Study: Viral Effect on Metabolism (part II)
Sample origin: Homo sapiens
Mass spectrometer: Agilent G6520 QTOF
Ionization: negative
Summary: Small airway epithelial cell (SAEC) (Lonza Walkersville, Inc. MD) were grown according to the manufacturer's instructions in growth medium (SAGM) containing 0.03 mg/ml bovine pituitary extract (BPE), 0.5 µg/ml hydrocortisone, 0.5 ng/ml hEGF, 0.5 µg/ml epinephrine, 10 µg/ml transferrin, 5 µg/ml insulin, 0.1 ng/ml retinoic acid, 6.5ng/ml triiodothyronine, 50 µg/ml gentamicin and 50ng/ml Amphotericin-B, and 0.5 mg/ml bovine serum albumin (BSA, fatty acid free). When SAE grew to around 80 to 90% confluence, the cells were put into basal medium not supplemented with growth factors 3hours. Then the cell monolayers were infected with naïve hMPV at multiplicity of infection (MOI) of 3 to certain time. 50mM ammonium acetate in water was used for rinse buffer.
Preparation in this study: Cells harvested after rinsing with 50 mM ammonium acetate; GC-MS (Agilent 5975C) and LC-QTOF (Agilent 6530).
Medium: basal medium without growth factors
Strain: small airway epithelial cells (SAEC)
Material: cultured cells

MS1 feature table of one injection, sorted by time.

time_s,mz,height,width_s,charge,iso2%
129,221.154,2.0e3,9,-,-
129,365.261,1.6e3,8,-,-
129,763.162,1.5e3,24,-,-
129,313.159,1.3e3,10,-,-
130,227.107,2.1e3,10,-,-
130,359.167,1.3e3,16,-,-
130,763.170,1.3e3,17,-,-
130,481.203,1.3e3,16,-,-
130,207.199,1.3e3,31,-,-
131,543.154,2.9e3,25,-,-
131,388.815,1.6e3,25,-,-
131,61.989,1.4e3,21,-,-
131,247.057,1.3e3,9,-,-
131,354.852,1.2e3,25,-,-
132,366.109,2.4e3,30,-,-
132,757.157,1.7e3,19,-,-
132,352.855,1.5e3,24,-,-
132,387.116,1.2e3,8,-,-
133,386.816,1.6e3,22,-,-
133,228.201,1.4e3,21,-,-
133,116.073,1.2e3,23,-,-
135,735.535,1.2e3,17,-,-
136,367.355,1.5e3,17,-,-
136,1055.629,1.2e3,13,-,-
137,563.143,3.6e3,9,1,-
137,321.210,3.0e3,12,-,-
137,577.156,2.7e3,9,-,-
137,499.147,2.1e3,9,-,-
137,116.961,2.0e3,21,-,-
137,635.296,1.8e3,8,-,-
137,257.239,1.8e3,15,-,-
137,972.602,1.7e3,14,-,-
137,974.610,1.4e3,13,-,-
137,537.148,1.3e3,10,-,-
137,286.050,1.2e3,6,-,-
138,202.054,2.6e3,10,-,-
138,261.060,2.4e3,10,-,-
138,365.105,1.9e3,8,-,-
138,313.163,1.6e3,7,-,-
138,271.031,1.4e3,12,-,-
